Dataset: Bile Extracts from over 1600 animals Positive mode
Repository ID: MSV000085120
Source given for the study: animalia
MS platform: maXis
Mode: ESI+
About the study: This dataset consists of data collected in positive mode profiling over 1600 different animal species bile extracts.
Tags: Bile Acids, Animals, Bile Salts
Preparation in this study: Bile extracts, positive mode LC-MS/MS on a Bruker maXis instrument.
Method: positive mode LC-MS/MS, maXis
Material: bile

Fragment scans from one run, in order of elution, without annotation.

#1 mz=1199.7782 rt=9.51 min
305.150 / 1; 447.918 / 1; 522.853 / 1; 675.348 / 1
921.551 / 1; 922.589 / 1; 1197.683 / 2; 1197.738 / 4
1199.775 / 100

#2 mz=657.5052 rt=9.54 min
107.974 / 6; 158.959 / 18; 190.921 / 10; 200.893 / 6
200.938 / 7; 200.958 / 7; 216.925 / 30; 226.948 / 25
252.845 / 6; 377.269 / 17; 589.477 / 6; 615.436 / 14
615.470 / 24; 616.478 / 11; 617.468 / 9; 655.486 / 14
655.588 / 6; 657.499 / 100

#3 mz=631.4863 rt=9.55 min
158.964 / 30; 167.047 / 4; 175.036 / 4; 176.055 / 6
200.959 / 4; 216.923 / 5; 226.912 / 7; 226.951 / 100
227.953 / 4; 288.205 / 4; 291.992 / 4; 327.222 / 5
329.166 / 4; 494.283 / 6; 629.496 / 11; 629.555 / 6
631.493 / 24

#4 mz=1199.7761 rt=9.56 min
158.941 / 2; 158.961 / 4; 159.967 / 2; 226.952 / 18
362.936 / 2; 369.198 / 3; 394.889 / 2; 396.905 / 2
420.891 / 3; 430.916 / 4; 437.188 / 2; 566.836 / 2
762.773 / 2; 787.821 / 2; 1197.337 / 2; 1197.630 / 6
1197.776 / 20; 1199.779 / 100

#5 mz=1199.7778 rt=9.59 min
158.969 / 15; 200.958 / 6; 216.927 / 9; 218.918 / 6
226.949 / 55; 243.951 / 6; 270.982 / 9; 294.936 / 11
352.914 / 7; 362.925 / 10; 420.889 / 6; 430.925 / 9
488.872 / 9; 556.855 / 6; 654.943 / 7; 719.876 / 6
1197.773 / 29; 1199.785 / 100

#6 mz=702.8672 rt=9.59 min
97.105 / 4; 158.965 / 33; 200.958 / 4; 216.921 / 5
218.910 / 3; 226.893 / 5; 226.952 / 100; 227.950 / 4
228.959 / 5; 294.927 / 5; 321.175 / 4; 362.923 / 15
645.279 / 4; 645.355 / 17; 646.336 / 4; 646.376 / 8
647.378 / 3; 699.514 / 4

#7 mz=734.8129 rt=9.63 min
135.008 / 15; 158.966 / 17; 184.076 / 38; 200.928 / 10
200.953 / 47; 207.136 / 7; 216.924 / 16; 226.951 / 100
249.153 / 9; 256.964 / 9; 268.946 / 7; 270.974 / 16
294.940 / 10; 295.163 / 8; 326.904 / 10; 362.930 / 17
394.882 / 7; 731.593 / 10

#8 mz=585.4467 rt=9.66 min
107.972 / 5; 158.968 / 9; 175.041 / 5; 176.067 / 12
178.084 / 5; 200.920 / 5; 200.954 / 9; 210.995 / 5
216.925 / 5; 226.951 / 15; 242.857 / 6; 246.993 / 5
252.867 / 5; 270.975 / 6; 301.224 / 5; 529.151 / 5
529.365 / 7; 585.449 / 100

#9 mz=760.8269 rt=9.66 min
152.999 / 4; 158.966 / 9; 200.955 / 20; 216.924 / 55
217.927 / 5; 218.922 / 18; 221.022 / 4; 226.899 / 8
226.951 / 100; 286.042 / 7; 352.846 / 5; 352.890 / 7
354.897 / 11; 362.916 / 13; 420.882 / 7; 488.857 / 6
488.899 / 5; 757.587 / 7

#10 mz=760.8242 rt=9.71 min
158.963 / 19; 200.954 / 14; 216.924 / 59; 218.912 / 12
226.951 / 100; 270.979 / 5; 286.046 / 7; 294.940 / 9
295.923 / 4; 336.930 / 6; 352.893 / 14; 353.898 / 4
354.897 / 5; 362.910 / 10; 364.936 / 4; 420.868 / 11
422.886 / 5; 758.582 / 6

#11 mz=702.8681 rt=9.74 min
158.926 / 2; 158.964 / 27; 200.957 / 3; 216.922 / 2
226.881 / 2; 226.952 / 100; 227.958 / 2; 228.938 / 2
294.937 / 5; 331.181 / 2; 335.220 / 3; 336.932 / 2
362.926 / 14; 363.908 / 2; 643.493 / 2; 699.565 / 2
700.536 / 2; 700.615 / 2

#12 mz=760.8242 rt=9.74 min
107.969 / 4; 158.969 / 21; 184.081 / 6; 200.952 / 13
216.922 / 45; 218.918 / 26; 226.893 / 4; 226.951 / 100
264.866 / 4; 284.916 / 9; 286.034 / 4; 294.932 / 5
336.911 / 4; 352.892 / 18; 420.886 / 12; 421.263 / 4
627.503 / 4; 758.599 / 5

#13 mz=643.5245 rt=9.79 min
97.106 / 5; 120.976 / 6; 200.951 / 28; 202.161 / 5
216.919 / 15; 218.896 / 8; 226.945 / 19; 279.157 / 5
303.137 / 6; 319.218 / 11; 352.910 / 5; 361.272 / 27
362.263 / 9; 363.288 / 18; 483.313 / 5; 510.289 / 5
641.512 / 41; 643.532 / 100

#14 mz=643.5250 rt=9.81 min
134.981 / 6; 158.959 / 9; 175.037 / 8; 200.953 / 17
216.928 / 8; 226.952 / 11; 315.043 / 7; 319.193 / 7
319.232 / 13; 320.228 / 9; 361.267 / 43; 363.284 / 17
369.900 / 7; 602.493 / 6; 640.491 / 9; 641.500 / 17
641.522 / 18; 643.525 / 100

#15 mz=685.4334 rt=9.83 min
685.434 / 100

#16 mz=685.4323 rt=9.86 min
685.432 / 100

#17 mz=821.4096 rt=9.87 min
153.142 / 2; 157.085 / 3; 158.962 / 3; 216.923 / 5
226.954 / 10; 232.902 / 2; 270.977 / 3; 294.953 / 2
352.893 / 4; 410.852 / 3; 559.512 / 2; 685.269 / 4
685.434 / 100; 686.284 / 4; 686.434 / 45; 687.436 / 10
688.467 / 2; 726.446 / 2

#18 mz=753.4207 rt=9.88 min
158.964 / 6; 216.926 / 11; 226.953 / 18; 284.917 / 4
373.182 / 5; 420.877 / 3; 551.123 / 4; 608.395 / 5
663.472 / 3; 685.436 / 100; 686.328 / 10; 686.439 / 57
687.438 / 10; 688.481 / 3; 709.374 / 3; 710.388 / 4
712.364 / 3; 726.454 / 3

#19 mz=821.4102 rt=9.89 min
157.079 / 3; 158.957 / 9; 216.928 / 9; 218.920 / 3
226.929 / 5; 226.952 / 12; 294.947 / 4; 352.899 / 4
420.880 / 3; 685.433 / 100; 686.305 / 4; 686.435 / 40
687.329 / 4; 687.437 / 15; 688.258 / 3; 688.447 / 3
703.461 / 4; 704.458 / 4

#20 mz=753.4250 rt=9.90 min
158.968 / 5; 200.952 / 8; 216.921 / 14; 226.954 / 18
256.968 / 4; 362.910 / 7; 412.858 / 6; 421.242 / 5
551.341 / 5; 607.403 / 5; 685.241 / 7; 685.315 / 5
685.434 / 100; 686.293 / 7; 686.437 / 50; 687.418 / 8
709.371 / 8; 751.546 / 8

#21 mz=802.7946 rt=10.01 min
135.011 / 5; 158.962 / 29; 184.084 / 7; 200.951 / 24
216.917 / 10; 226.952 / 100; 227.952 / 9; 243.936 / 5
260.947 / 5; 268.962 / 5; 270.972 / 11; 294.945 / 7
324.905 / 6; 327.217 / 6; 362.927 / 15; 394.882 / 8
404.931 / 5; 532.991 / 5

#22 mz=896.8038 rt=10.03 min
158.967 / 10; 200.954 / 6; 216.922 / 29; 218.917 / 11
226.951 / 100; 270.984 / 8; 284.904 / 8; 284.984 / 5
312.061 / 7; 336.917 / 9; 352.898 / 26; 354.892 / 5
362.917 / 25; 420.883 / 17; 422.891 / 9; 488.863 / 6
490.855 / 6; 556.858 / 7

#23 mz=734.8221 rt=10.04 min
132.981 / 5; 135.006 / 5; 158.929 / 4; 158.961 / 25
184.070 / 9; 200.954 / 24; 216.930 / 8; 226.951 / 100
227.946 / 5; 270.962 / 11; 270.983 / 8; 294.934 / 5
326.913 / 5; 334.046 / 4; 336.919 / 4; 362.909 / 5
396.922 / 5; 430.905 / 7

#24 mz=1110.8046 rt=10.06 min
158.964 / 21; 200.940 / 13; 216.927 / 14; 226.951 / 100
268.942 / 8; 270.981 / 8; 294.921 / 8; 294.948 / 9
362.927 / 35; 430.917 / 30; 432.910 / 8; 498.868 / 8
498.905 / 17; 566.837 / 10; 566.882 / 17; 634.889 / 16
702.854 / 13; 770.849 / 15

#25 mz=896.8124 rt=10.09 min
158.960 / 10; 200.957 / 18; 216.925 / 34; 218.919 / 18
226.949 / 100; 227.951 / 10; 228.955 / 9; 270.977 / 9
284.911 / 8; 294.938 / 24; 336.936 / 9; 352.887 / 32
354.894 / 14; 362.926 / 25; 420.885 / 26; 422.877 / 12
430.909 / 7; 556.839 / 7

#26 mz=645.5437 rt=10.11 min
158.969 / 9; 216.878 / 5; 216.912 / 7; 226.954 / 14
244.978 / 6; 270.976 / 6; 319.231 / 10; 325.193 / 6
361.269 / 32; 362.269 / 8; 363.285 / 23; 364.282 / 8
404.908 / 6; 601.493 / 9; 603.487 / 8; 643.462 / 12
643.530 / 50; 645.542 / 100

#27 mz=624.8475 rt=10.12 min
158.968 / 26; 200.948 / 19; 216.893 / 9; 216.922 / 59
218.925 / 27; 226.951 / 75; 289.948 / 8; 311.294 / 9
340.364 / 13; 351.933 / 9; 415.984 / 8; 475.981 / 15
477.991 / 13; 539.992 / 23; 558.024 / 10; 621.919 / 10
622.027 / 100; 623.034 / 26

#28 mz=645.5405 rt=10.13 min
146.829 / 5; 190.050 / 5; 200.949 / 8; 208.880 / 5
218.927 / 5; 226.948 / 8; 319.228 / 8; 360.251 / 5
361.267 / 63; 362.281 / 14; 362.929 / 5; 363.287 / 42
364.283 / 14; 365.281 / 5; 601.468 / 14; 603.501 / 8
643.523 / 79; 645.542 / 100

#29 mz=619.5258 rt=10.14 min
200.948 / 14; 216.925 / 27; 218.922 / 27; 226.917 / 12
226.954 / 17; 270.974 / 14; 319.226 / 15; 335.248 / 12
361.216 / 16; 361.266 / 72; 362.265 / 18; 363.288 / 37
393.966 / 12; 455.970 / 13; 477.999 / 17; 540.002 / 40
616.512 / 12; 617.503 / 100

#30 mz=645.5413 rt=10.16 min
135.005 / 8; 158.963 / 11; 200.945 / 5; 216.917 / 15
226.959 / 15; 361.266 / 50; 362.232 / 6; 362.281 / 19
363.282 / 46; 364.293 / 10; 601.383 / 5; 601.465 / 5
601.493 / 8; 602.487 / 5; 603.497 / 10; 643.446 / 6
643.527 / 72; 645.542 / 100

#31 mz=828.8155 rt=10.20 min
126.095 / 4; 158.966 / 33; 200.944 / 12; 216.923 / 35
218.915 / 8; 226.950 / 100; 227.954 / 5; 244.947 / 4
284.912 / 6; 286.030 / 7; 352.844 / 7; 352.894 / 18
362.913 / 12; 420.882 / 15; 421.909 / 5; 422.875 / 6
430.925 / 9; 614.470 / 4

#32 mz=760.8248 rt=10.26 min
158.966 / 16; 200.951 / 21; 216.925 / 48; 218.916 / 16
226.886 / 4; 226.952 / 100; 270.981 / 9; 280.994 / 4
294.941 / 5; 336.901 / 7; 350.925 / 6; 352.888 / 10
354.885 / 7; 362.922 / 8; 363.918 / 5; 420.882 / 7
422.886 / 5; 673.520 / 5

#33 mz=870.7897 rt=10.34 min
158.938 / 6; 158.966 / 13; 190.921 / 6; 200.953 / 30
216.924 / 11; 226.951 / 100; 256.959 / 6; 270.971 / 10
294.943 / 10; 328.889 / 6; 336.922 / 8; 362.914 / 17
394.879 / 6; 430.871 / 5; 430.904 / 21; 460.862 / 10
498.898 / 7; 566.901 / 6

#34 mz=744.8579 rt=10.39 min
134.972 / 8; 135.002 / 20; 158.967 / 29; 197.970 / 7
200.951 / 100; 201.965 / 7; 226.957 / 40; 249.010 / 6
268.941 / 10; 270.975 / 33; 271.976 / 7; 336.856 / 6
336.919 / 28; 337.938 / 11; 383.329 / 6; 404.908 / 7
404.938 / 14; 409.269 / 8

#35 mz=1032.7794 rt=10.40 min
135.008 / 10; 158.967 / 17; 216.922 / 17; 226.952 / 100
270.978 / 14; 294.926 / 10; 336.925 / 9; 352.860 / 12
352.905 / 9; 354.899 / 10; 362.922 / 17; 420.886 / 25
422.889 / 11; 430.874 / 9; 430.914 / 30; 488.872 / 14
490.852 / 8; 498.907 / 17

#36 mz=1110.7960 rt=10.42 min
158.963 / 22; 226.952 / 100; 227.948 / 6; 294.944 / 7
336.913 / 6; 362.925 / 57; 420.871 / 8; 430.913 / 68
432.899 / 7; 498.891 / 28; 499.898 / 6; 566.839 / 10
566.896 / 21; 608.888 / 8; 634.873 / 11; 702.838 / 13
770.862 / 6; 838.829 / 10

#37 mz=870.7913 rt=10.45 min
135.007 / 6; 158.968 / 17; 200.949 / 22; 226.952 / 100
228.945 / 8; 260.050 / 8; 270.973 / 15; 294.928 / 8
326.900 / 6; 336.922 / 8; 362.924 / 18; 394.888 / 6
404.865 / 6; 430.920 / 13; 498.893 / 7; 528.855 / 6
540.891 / 6; 582.884 / 7

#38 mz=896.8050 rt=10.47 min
158.956 / 7; 200.952 / 14; 216.917 / 25; 218.897 / 8
218.920 / 13; 226.952 / 100; 228.964 / 7; 294.936 / 17
336.922 / 8; 352.899 / 14; 354.882 / 9; 362.919 / 22
404.916 / 8; 420.885 / 16; 422.863 / 8; 430.912 / 15
488.879 / 9; 836.633 / 7

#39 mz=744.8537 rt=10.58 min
134.020 / 4; 135.004 / 18; 158.952 / 5; 158.971 / 5
200.950 / 100; 210.950 / 4; 216.925 / 4; 226.950 / 28
268.937 / 5; 270.973 / 29; 336.882 / 10; 336.933 / 20
392.957 / 4; 404.914 / 5; 405.924 / 5; 406.951 / 4
416.980 / 5; 472.889 / 5

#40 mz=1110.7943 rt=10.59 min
158.965 / 17; 200.951 / 8; 216.927 / 10; 226.951 / 100
227.942 / 9; 294.926 / 17; 362.926 / 82; 363.906 / 8
420.884 / 11; 430.860 / 13; 430.914 / 65; 431.922 / 14
498.892 / 24; 566.853 / 17; 566.897 / 25; 634.875 / 21
702.865 / 15; 838.835 / 17

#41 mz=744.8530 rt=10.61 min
107.974 / 5; 135.001 / 21; 158.957 / 10; 158.970 / 10
200.952 / 100; 201.950 / 6; 226.954 / 34; 269.998 / 5
270.973 / 37; 271.976 / 5; 326.886 / 5; 336.881 / 9
336.926 / 20; 362.933 / 6; 377.240 / 6; 404.915 / 9
472.899 / 6; 674.626 / 6

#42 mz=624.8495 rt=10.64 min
148.938 / 8; 158.961 / 28; 200.951 / 32; 216.921 / 67
218.925 / 20; 226.952 / 60; 270.979 / 6; 289.934 / 6
413.963 / 8; 422.228 / 5; 476.006 / 5; 477.981 / 10
540.013 / 18; 541.012 / 8; 558.023 / 12; 622.028 / 100
623.012 / 21; 623.031 / 23

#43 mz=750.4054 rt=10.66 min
135.007 / 3; 158.964 / 4; 200.952 / 5; 216.926 / 6
218.917 / 2; 226.948 / 13; 243.935 / 2; 270.979 / 3
693.311 / 4; 709.175 / 2; 709.376 / 100; 710.283 / 9
710.381 / 43; 711.185 / 3; 711.379 / 56; 712.382 / 18
713.364 / 3; 750.411 / 4

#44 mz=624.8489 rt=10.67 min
158.964 / 42; 200.949 / 15; 215.000 / 8; 216.923 / 53
217.049 / 8; 218.919 / 28; 226.951 / 65; 270.977 / 9
393.970 / 8; 475.990 / 10; 477.992 / 9; 478.975 / 8
494.288 / 9; 539.986 / 12; 540.016 / 17; 621.891 / 9
622.023 / 100; 623.024 / 26

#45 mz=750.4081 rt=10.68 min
158.964 / 5; 216.926 / 5; 218.916 / 2; 226.952 / 15
270.976 / 3; 693.344 / 3; 695.348 / 3; 709.156 / 3
709.377 / 100; 710.140 / 2; 710.269 / 3; 710.386 / 44
711.221 / 3; 711.381 / 50; 712.383 / 15; 713.344 / 2
713.393 / 2; 750.404 / 6

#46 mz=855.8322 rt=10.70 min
135.010 / 11; 158.969 / 24; 176.064 / 8; 200.941 / 16
226.949 / 100; 243.898 / 8; 243.929 / 16; 244.978 / 8
268.950 / 7; 294.944 / 11; 310.941 / 7; 362.927 / 27
378.922 / 7; 379.902 / 8; 380.955 / 8; 430.903 / 17
447.901 / 7; 608.873 / 7

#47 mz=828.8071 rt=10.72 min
158.966 / 31; 200.949 / 21; 216.924 / 66; 218.918 / 21
226.948 / 100; 244.975 / 10; 270.973 / 10; 284.897 / 7
294.934 / 9; 336.911 / 8; 352.899 / 19; 354.896 / 7
362.930 / 21; 404.908 / 7; 420.883 / 19; 422.870 / 8
430.893 / 15; 488.868 / 10

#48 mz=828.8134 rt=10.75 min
135.008 / 9; 158.966 / 25; 200.952 / 12; 216.924 / 37
218.919 / 14; 226.951 / 100; 268.947 / 5; 282.950 / 5
284.910 / 7; 294.933 / 15; 352.895 / 21; 353.913 / 5
358.947 / 6; 362.921 / 19; 420.888 / 22; 422.868 / 6
422.932 / 6; 430.902 / 6

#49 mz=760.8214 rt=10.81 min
135.001 / 12; 158.965 / 29; 200.954 / 21; 202.944 / 5
216.923 / 51; 218.897 / 5; 218.921 / 9; 226.951 / 100
236.986 / 4; 270.979 / 9; 294.941 / 12; 336.932 / 8
352.881 / 9; 354.907 / 5; 362.923 / 11; 430.904 / 6
472.901 / 6; 757.630 / 5

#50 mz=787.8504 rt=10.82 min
107.974 / 8; 135.006 / 10; 158.966 / 27; 176.066 / 13
200.937 / 12; 226.953 / 100; 227.942 / 11; 243.935 / 9
243.952 / 11; 244.982 / 12; 270.970 / 10; 294.938 / 11
310.919 / 7; 336.932 / 7; 362.915 / 10; 379.911 / 15
380.962 / 14; 448.925 / 8

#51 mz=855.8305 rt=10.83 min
158.964 / 14; 226.956 / 100; 242.947 / 13; 243.943 / 19
294.913 / 6; 294.937 / 7; 311.009 / 6; 311.934 / 8
312.035 / 14; 314.993 / 6; 338.952 / 6; 362.921 / 15
378.911 / 16; 379.914 / 10; 420.853 / 6; 430.910 / 12
447.863 / 7; 447.914 / 9

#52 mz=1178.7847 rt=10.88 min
158.967 / 10; 226.952 / 100; 294.933 / 15; 362.928 / 49
363.925 / 7; 430.847 / 12; 430.915 / 69; 494.286 / 7
498.901 / 30; 499.907 / 8; 566.830 / 11; 566.889 / 31
567.869 / 7; 634.814 / 12; 634.864 / 26; 636.852 / 7
702.854 / 12; 770.840 / 9

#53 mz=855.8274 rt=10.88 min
135.001 / 10; 158.965 / 29; 200.959 / 13; 216.923 / 6
226.954 / 100; 243.944 / 25; 244.986 / 11; 256.951 / 7
294.936 / 13; 336.928 / 10; 362.914 / 17; 379.915 / 7
420.890 / 7; 430.859 / 8; 430.917 / 17; 446.902 / 12
446.963 / 5; 447.838 / 7

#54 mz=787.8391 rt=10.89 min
158.966 / 16; 175.039 / 7; 200.952 / 15; 226.870 / 5
226.950 / 100; 228.955 / 6; 243.941 / 23; 244.975 / 8
270.977 / 11; 310.925 / 10; 311.917 / 6; 312.043 / 15
336.928 / 15; 362.929 / 13; 378.918 / 10; 379.911 / 5
498.885 / 5; 583.457 / 7

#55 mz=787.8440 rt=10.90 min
108.087 / 6; 158.965 / 18; 175.954 / 9; 176.065 / 7
226.954 / 100; 227.944 / 6; 243.920 / 10; 243.940 / 15
244.983 / 11; 270.980 / 12; 324.949 / 8; 329.250 / 6
336.932 / 8; 362.926 / 14; 378.917 / 8; 379.914 / 11
447.894 / 7; 448.948 / 10

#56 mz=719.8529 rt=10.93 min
107.967 / 22; 156.989 / 7; 158.965 / 20; 200.960 / 11
226.954 / 100; 242.913 / 6; 243.940 / 25; 244.979 / 12
294.938 / 9; 310.918 / 7; 310.994 / 14; 312.039 / 6
362.925 / 10; 378.915 / 6; 448.017 / 5; 463.334 / 5
584.534 / 7

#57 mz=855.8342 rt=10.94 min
107.969 / 7; 135.004 / 9; 158.965 / 10; 226.951 / 100
227.959 / 9; 243.939 / 15; 270.946 / 7; 294.938 / 20
310.991 / 11; 311.926 / 10; 312.035 / 10; 362.908 / 9
362.936 / 11; 378.912 / 9; 379.910 / 7; 380.961 / 8
430.915 / 18; 447.908 / 11

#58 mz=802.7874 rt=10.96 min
135.000 / 7; 158.941 / 6; 158.971 / 34; 189.052 / 5
200.956 / 16; 216.924 / 10; 226.952 / 100; 227.957 / 12
270.990 / 7; 294.942 / 6; 329.244 / 6; 336.927 / 5
354.913 / 5; 362.928 / 25; 430.918 / 14; 431.916 / 5
633.870 / 5; 799.492 / 5

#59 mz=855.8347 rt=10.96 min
158.965 / 25; 174.950 / 5; 200.951 / 11; 226.951 / 100
227.962 / 6; 242.926 / 6; 243.941 / 9; 294.943 / 9
309.993 / 7; 311.922 / 17; 312.040 / 17; 362.917 / 8
379.893 / 9; 380.916 / 6; 430.873 / 5; 430.918 / 14
447.893 / 7; 498.893 / 8

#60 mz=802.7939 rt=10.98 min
135.008 / 17; 158.960 / 29; 159.975 / 7; 200.950 / 22
216.923 / 9; 226.951 / 100; 227.957 / 8; 228.954 / 7
256.963 / 9; 270.971 / 27; 294.943 / 20; 326.885 / 7
352.885 / 10; 362.906 / 16; 404.888 / 6; 430.923 / 24
474.935 / 8; 601.060 / 6
